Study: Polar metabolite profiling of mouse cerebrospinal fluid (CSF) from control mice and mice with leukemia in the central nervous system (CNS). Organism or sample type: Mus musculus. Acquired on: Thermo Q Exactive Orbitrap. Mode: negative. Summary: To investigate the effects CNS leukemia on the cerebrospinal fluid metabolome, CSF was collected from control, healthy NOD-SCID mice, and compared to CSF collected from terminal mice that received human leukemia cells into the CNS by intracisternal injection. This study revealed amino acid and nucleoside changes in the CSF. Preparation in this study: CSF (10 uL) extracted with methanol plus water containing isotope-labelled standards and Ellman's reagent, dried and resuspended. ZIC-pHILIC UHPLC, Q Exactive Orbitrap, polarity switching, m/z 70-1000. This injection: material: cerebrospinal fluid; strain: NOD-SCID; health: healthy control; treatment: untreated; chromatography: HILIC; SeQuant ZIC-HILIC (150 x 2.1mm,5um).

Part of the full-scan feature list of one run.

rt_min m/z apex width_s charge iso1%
2.19 153.023 4.7e6 5 - -
2.19 661.058 1.8e6 6 1 33
2.19 241.145 1.1e6 17 - -
2.19 288.146 6.1e5 6 - -
2.19 215.093 5.4e5 16 - -
2.19 237.134 5.2e5 8 - -
2.19 523.278 5.1e5 6 - -
2.19 421.018 4.6e5 31 - -
2.21 209.009 8.9e5 22 - -
2.21 170.028 5.0e5 11 - -
2.24 197.009 1.8e6 13 - -
2.24 165.092 4.5e5 13 - -
2.29 331.973 4.7e6 18 1 13
2.29 475.112 3.3e6 26 1 25
2.29 208.025 1.1e6 14 - -
2.29 136.054 8.8e5 30 - -
2.29 570.034 8.6e5 14 - -
2.32 135.051 7.5e5 11 - -
2.32 555.964 7.3e5 18 1 29
2.36 334.051 5.6e5 23 - -
2.37 129.056 3.4e6 27 1 8
2.37 126.996 9.0e5 18 - -
2.37 135.051 7.8e5 11 - -
2.37 285.026 5.0e5 15 - -
2.40 155.986 5.0e6 16 1 7
2.40 199.976 1.4e6 18 - -
2.40 236.049 8.7e5 15 - -
2.40 238.064 8.3e5 16 - -
2.40 140.035 7.1e5 26 - -
2.40 133.087 6.4e5 11 - -
2.40 497.093 6.2e5 26 - -
2.40 169.014 5.7e5 30 - -
2.40 257.030 4.8e5 16 - -
2.40 125.988 4.7e5 14 - -
2.40 201.973 4.6e5 19 - -
2.40 480.174 4.4e5 18 - -
2.42 238.055 1.3e6 32 - -
2.42 193.025 1.1e6 16 - -
2.42 145.077 5.4e5 32 - -
2.42 179.002 5.4e5 8 - -
2.45 213.964 1.0e6 13 - -
2.45 178.984 7.5e5 10 - -
2.45 198.861 6.8e5 11 - -
2.48 196.864 9.8e5 8 - -
2.48 152.035 9.3e5 22 - -
2.48 259.034 6.9e5 28 1 21
2.48 179.056 6.3e5 48 - -
2.48 168.013 4.7e5 32 - -
2.51 369.047 3.7e6 19 1 16
2.51 107.062 3.5e6 32 1 8
2.51 133.041 1.8e6 27 - -
2.51 167.046 1.1e6 19 - -
2.51 199.007 1.0e6 16 - -
2.51 119.062 9.2e5 14 - -
2.51 122.025 8.6e5 83 - -
2.51 123.010 6.7e5 14 - -
2.51 163.051 6.2e5 18 - -
2.51 88.988 6.1e5 85 - -
2.51 112.040 6.0e5 29 - -
2.51 466.105 5.9e5 18 1 24
2.51 108.046 5.8e5 35 - -
2.51 180.869 5.4e5 11 - -
2.51 242.115 5.4e5 22 - -
2.51 105.046 5.1e5 34 - -
2.51 393.050 5.1e5 26 - -
2.51 287.041 4.7e5 12 - -
2.53 178.984 9.4e5 14 - -
2.53 137.025 8.5e5 18 - -
2.53 149.000 6.0e5 10 - -
2.53 106.017 4.7e5 19 - -
2.56 151.040 4.9e6 11 1 8
2.56 462.045 1.6e6 28 - -
2.56 136.017 1.2e6 13 - -
2.56 135.062 7.5e5 18 - -
2.56 135.051 7.2e5 13 - -
2.56 483.024 4.7e5 24 - -
2.59 515.982 2.1e6 36 - -
2.59 329.052 7.3e5 21 1 16
2.59 172.025 6.5e5 14 - -
2.59 180.034 5.7e5 10 - -
2.61 91.022 3.3e6 8 - -
2.61 317.052 1.8e6 20 - -
2.61 85.030 8.4e5 73 - -
2.64 171.078 7.2e5 16 - -
2.64 123.010 6.4e5 6 - -
2.64 516.985 5.8e5 28 - -
2.69 381.982 1.6e6 14 1 18
2.69 225.041 1.4e6 14 1 12
2.69 477.008 6.8e5 26 - -
2.69 355.031 5.8e5 21 1 8
2.72 178.984 1.1e6 18 - -
2.72 131.071 1.0e6 34 - -
2.72 123.010 9.1e5 8 - -
2.72 249.023 6.5e5 9 - -
2.72 148.988 6.4e5 13 - -
2.72 126.056 5.9e5 35 - -
2.74 129.019 3.7e6 27 - -
2.74 353.052 2.2e6 19 1 15
2.74 426.955 5.7e5 14 - -
2.74 279.015 5.6e5 18 1 6
2.80 148.041 7.9e5 14 - -
2.80 149.000 5.9e5 13 - -
2.80 240.052 5.1e5 31 - -
2.80 219.176 4.5e5 80 - -
2.82 154.999 1.8e6 11 - -
2.82 197.009 1.7e6 19 - -
2.82 295.010 1.1e6 16 1 19
2.82 98.025 8.5e5 22 - -
2.82 508.013 5.3e5 18 - -
2.82 84.009 4.4e5 67 - -
2.85 413.943 3.0e6 19 - -
2.85 195.004 2.8e6 85 - -
2.85 210.041 7.3e5 19 - -
2.85 139.007 6.1e5 22 - -
2.85 195.030 5.7e5 34 - -
2.85 139.023 4.4e5 62 - -
2.87 284.024 7.6e5 19 - -
2.88 161.990 4.7e6 78 - -
2.88 364.062 1.6e6 35 1 17
2.88 261.937 1.6e6 14 1 9
2.88 122.995 1.5e6 78 - -
2.88 80.965 1.4e6 127 - -
2.88 178.985 1.3e6 19 - -
2.88 549.951 8.5e5 19 - -
2.88 224.986 5.8e5 35 - -
2.88 239.020 5.4e5 10 - -
2.88 223.036 5.3e5 16 - -
2.88 192.999 4.6e5 13 - -
2.88 446.940 4.5e5 40 - -
2.90 122.003 2.1e6 53 - -
2.90 101.061 1.3e6 27 - -
2.90 126.012 7.7e5 14 - -
2.90 155.035 7.4e5 30 - -
2.90 316.152 5.0e5 20 - -
2.93 468.954 1.3e6 26 1 20
2.93 170.009 8.4e5 11 - -
2.93 149.000 6.3e5 16 - -
2.93 165.056 5.9e5 16 - -
2.93 174.997 5.1e5 67 - -
2.93 222.971 5.0e5 11 - -
2.93 447.004 4.7e5 37 - -
2.95 265.036 7.3e5 19 - -
2.96 115.040 4.1e6 21 - -
2.96 152.985 4.0e6 13 1 6
2.96 136.994 2.1e6 80 - -
2.96 302.986 2.1e6 8 - -
2.96 310.003 2.0e6 13 - -
2.96 188.986 1.8e6 10 - -
2.96 179.992 1.0e6 78 - -
2.96 120.009 9.7e5 75 - -
2.96 483.036 8.3e5 16 - -
2.96 183.030 8.0e5 51 - -
2.96 121.983 7.6e5 78 - -
2.96 89.007 5.6e5 13 - -
2.96 414.946 5.3e5 18 - -
2.96 166.985 5.2e5 62 - -
2.96 194.997 4.9e5 13 - -
2.96 160.062 4.8e5 45 - -
2.96 162.993 4.7e5 8 - -
2.96 266.013 4.6e5 10 - -
2.98 123.056 4.0e6 18 - -
2.98 100.040 2.8e6 14 - -
2.98 209.009 1.5e6 14 - -
2.98 178.985 1.2e6 19 - -
2.98 209.003 1.1e6 18 - -
2.98 125.036 9.0e5 19 - -
2.98 149.994 8.6e5 59 - -
2.98 335.041 7.1e5 14 - -
2.98 133.994 7.1e5 45 - -
2.98 213.088 6.8e5 27 - -
2.98 437.078 6.6e5 27 - -
2.98 151.989 5.8e5 11 - -
2.98 87.009 5.2e5 86 - -
2.98 179.046 5.0e5 46 - -
2.98 133.087 5.0e5 14 - -
3.01 141.019 2.3e6 32 - -
3.01 136.040 7.6e5 86 - -
3.01 241.083 5.8e5 14 - -
3.01 174.077 5.7e5 56 - -
3.01 261.062 5.6e5 13 - -
3.04 99.009 3.9e6 14 - -
3.04 407.002 3.8e6 26 1 21
3.04 348.978 1.6e6 14 - -
3.04 346.981 8.7e5 18 - -
3.04 143.035 8.6e5 22 - -
3.04 385.071 7.1e5 19 - -
3.04 143.071 6.8e5 59 - -
3.04 232.988 6.2e5 10 - -
3.04 327.036 5.9e5 20 - -
3.04 106.998 5.2e5 6 - -
3.06 397.948 4.3e6 20 - -
3.06 241.036 1.8e6 18 1 10
3.06 742.956 1.5e6 26 1 33
3.06 194.046 1.1e6 19 - -
3.06 166.051 1.0e6 19 - -
3.06 229.035 9.1e5 16 - -
3.06 370.973 8.9e5 20 2 32
3.06 149.001 6.8e5 11 - -
3.06 464.993 4.6e5 22 - -
3.06 453.025 4.5e5 12 1 11
3.09 179.989 8.7e5 86 - -
3.11 442.933 1.1e6 26 - -
3.11 399.943 5.4e5 21 - -
3.12 220.019 4.4e6 73 - -
3.12 151.005 1.6e6 81 - -
3.12 178.986 1.2e6 6 - -
3.12 286.178 1.1e6 19 1 17
3.12 315.036 1.1e6 14 1 23
3.12 178.984 1.0e6 30 - -
3.12 187.098 9.7e5 42 - -
3.12 165.019 8.3e5 18 - -
3.12 125.900 7.3e5 8 - -
3.12 287.041 7.0e5 28 - -
3.12 270.062 6.1e5 20 - -
3.12 289.029 6.1e5 85 - -
3.12 139.051 6.0e5 26 - -
3.12 408.997 4.8e5 19 - -
3.12 481.063 4.7e5 19 - -
3.12 289.057 4.6e5 17 - -
3.12 349.480 4.4e5 16 - -
3.14 366.970 1.1e6 14 - -
3.14 182.046 7.8e5 38 - -
3.14 211.025 7.5e5 16 - -
3.14 105.936 7.3e5 22 - -
3.14 399.058 4.7e5 21 - -
3.17 415.007 1.4e6 17 - -
3.17 154.999 9.8e5 13 - -
3.17 221.801 7.6e5 22 - -
3.17 168.030 7.3e5 21 - -
3.17 165.993 6.6e5 65 - -
3.17 255.051 5.1e5 16 - -
3.17 522.854 5.0e5 12 - -
3.17 132.868 4.8e5 26 - -
3.17 535.078 4.7e5 15 1 33
3.17 205.832 4.6e5 18 - -
3.20 123.902 2.0e6 32 - -
3.20 106.996 1.7e6 18 - -
3.20 362.994 1.6e6 8 - -
3.20 275.013 1.4e6 8 - -
3.20 124.040 1.0e6 108 - -
3.20 214.833 9.0e5 21 - -
3.20 339.029 8.6e5 18 - -
3.20 125.900 8.5e5 6 - -
3.20 347.968 7.2e5 28 - -
3.20 149.000 6.9e5 10 - -
3.20 371.018 5.7e5 15 - -
3.22 533.992 3.5e6 14 1 27
3.22 154.015 1.4e6 29 - -
3.22 223.798 1.1e6 18 - -
3.22 110.025 8.8e5 26 - -
3.22 209.057 8.6e5 29 - -
3.22 491.885 7.1e5 35 - -
3.22 307.068 6.0e5 24 - -
3.22 225.796 5.4e5 24 - -
3.22 297.883 4.5e5 16 - -
3.25 166.897 1.3e6 11 - -
3.25 212.835 7.7e5 19 - -
3.28 117.056 4.0e6 16 - -
3.28 198.041 2.0e6 21 - -
3.28 492.877 1.0e6 31 - -
3.28 131.035 6.3e5 19 - -
3.28 147.066 6.3e5 21 - -
3.28 295.886 6.3e5 17 - -
3.28 286.920 4.8e5 15 - -
3.30 113.036 2.9e6 8 - -
3.30 154.051 8.6e5 46 - -
3.30 386.816 5.6e5 13 - -
3.33 223.025 2.6e6 19 - -
3.33 259.046 1.7e6 29 1 14
3.33 199.025 1.3e6 25 - -
3.33 378.989 1.3e6 17 1 15
3.33 165.997 9.6e5 78 - -
3.33 76.970 5.2e5 83 - -
3.35 490.882 3.9e6 36 - -
3.35 413.030 6.5e5 11 - -
3.36 171.030 1.2e6 22 - -
3.36 179.056 8.2e5 22 - -
3.36 245.067 6.6e5 14 - -
3.36 196.062 6.5e5 14 - -
3.36 458.876 4.4e5 14 - -
3.38 392.987 3.9e6 32 1 17
3.38 383.966 3.4e6 22 - -
3.38 107.991 3.0e6 13 - -
3.38 140.035 7.4e5 27 - -
3.38 428.041 5.0e5 11 - -
3.38 208.850 4.7e5 8 - -
3.40 458.943 5.0e5 21 - -
3.41 161.009 4.7e6 14 - -
3.41 461.908 2.2e6 31 - -
3.41 290.979 1.8e6 21 - -
3.41 71.014 1.6e6 22 - -
3.41 214.120 1.2e6 22 - -
3.41 298.943 6.4e5 8 - -
3.41 189.041 4.6e5 8 - -
3.43 225.041 1.1e6 20 - -
3.44 99.009 3.3e6 25 1 7
3.44 462.900 1.0e6 23 1 21
3.44 179.000 9.0e5 13 - -
3.46 257.030 2.4e6 17 1 12
3.46 396.999 1.3e6 30 - -
3.46 167.035 9.2e5 14 - -
3.46 180.996 7.8e5 69 - -
3.46 215.056 7.5e5 17 - -
3.46 136.033 6.7e5 32 - -
3.46 237.052 5.5e5 22 - -
3.46 426.899 5.5e5 5 - -
3.46 144.067 5.3e5 14 - -
3.46 384.969 5.2e5 17 - -
3.49 275.041 4.3e6 17 1 13
3.49 122.003 1.9e6 27 - -
3.49 151.051 1.6e6 41 - -
3.49 228.052 1.1e6 19 - -
3.49 414.920 7.8e5 34 1 27
3.49 165.056 7.1e5 19 - -
3.49 133.994 6.4e5 24 - -
3.49 177.997 6.0e5 30 - -
3.49 149.000 5.4e5 10 - -
3.49 126.020 4.6e5 72 - -
3.49 160.062 4.5e5 10 - -
3.49 491.974 4.5e5 5 - -
3.51 584.909 8.1e5 7 1 31
3.52 260.923 1.3e6 30 - -
3.52 886.859 8.1e5 17 1 50
3.52 129.031 7.6e5 11 - -
3.52 126.987 7.6e5 10 - -
3.52 125.900 6.9e5 10 - -
3.52 367.981 6.1e5 19 - -
3.52 139.963 5.6e5 14 - -
3.52 169.062 4.7e5 11 - -
3.52 95.014 4.6e5 19 - -
3.54 319.970 3.5e6 19 1 19
3.54 149.994 7.0e5 10 - -
3.54 348.981 6.7e5 12 - -
3.54 112.040 6.7e5 27 - -
3.54 167.994 6.6e5 14 - -
3.54 133.041 6.1e5 19 - -
3.54 426.700 5.7e5 6 - -
3.54 458.876 5.0e5 5 - -
3.56 573.363 4.7e5 23 - -
3.57 274.985 3.7e6 26 - -
3.57 412.955 3.7e6 15 1 20
3.57 552.936 2.4e6 14 1 28
3.57 213.004 1.5e6 30 - -
3.57 151.963 1.5e6 32 - -
3.57 204.088 1.3e6 22 - -
3.57 151.998 1.1e6 77 - -
3.57 183.066 9.3e5 13 - -
3.57 855.889 9.1e5 17 - -
3.57 216.933 8.5e5 29 - -
3.57 400.949 6.5e5 12 - -
3.57 876.868 5.1e5 11 - -
3.59 448.920 7.0e5 19 - -
3.60 170.958 1.9e6 24 - -
3.60 385.042 1.6e6 25 1 14
3.60 153.007 1.3e6 24 - -
3.60 322.981 1.0e6 11 - -
3.60 546.961 8.4e5 25 - -
3.60 427.176 5.3e5 15 - -
3.60 302.967 5.2e5 7 - -
3.62 94.981 5.6e6 16 - -
3.62 153.067 3.3e6 41 - -
3.62 854.887 2.8e6 30 - -
3.62 111.056 2.5e6 10 - -
3.62 143.083 8.3e5 8 - -
3.62 275.988 5.8e5 6 - -
3.62 187.960 5.6e5 11 - -
3.65 153.992 4.5e6 13 - -
3.65 123.056 3.8e6 35 - -
3.65 152.971 2.2e6 38 - -
3.65 426.962 1.9e6 21 - -
3.65 522.959 1.6e6 14 1 26
3.65 138.968 1.1e6 17 - -
3.65 227.067 9.8e5 8 - -
3.65 168.966 8.6e5 22 - -
3.65 111.020 8.3e5 13 - -
3.65 125.024 8.3e5 52 - -
3.65 426.705 6.6e5 14 - -
3.65 380.057 5.7e5 10 - -
3.67 521.967 2.2e6 15 - -
3.67 213.012 1.1e6 8 - -
3.70 426.908 3.4e6 30 - -
3.70 150.986 1.3e6 22 - -
3.70 185.046 1.1e6 29 - -
3.70 127.972 9.8e5 14 - -
3.70 426.977 9.6e5 19 - -
3.70 183.078 8.3e5 25 - -
3.70 169.014 6.6e5 43 - -
3.70 426.985 6.1e5 14 - -
3.70 335.947 5.5e5 5 - -
3.70 155.963 5.2e5 19 - -
3.70 230.962 5.1e5 6 - -
3.70 243.051 5.0e5 3 - -
3.73 153.992 4.3e6 5 - -
3.73 340.954 2.8e6 25 - -
3.73 114.968 1.6e6 27 - -
3.73 111.994 1.4e6 17 - -
3.73 430.940 1.2e6 10 - -
3.73 426.899 1.1e6 19 - -
3.73 106.736 8.2e5 19 - -
3.73 293.953 5.2e5 11 - -
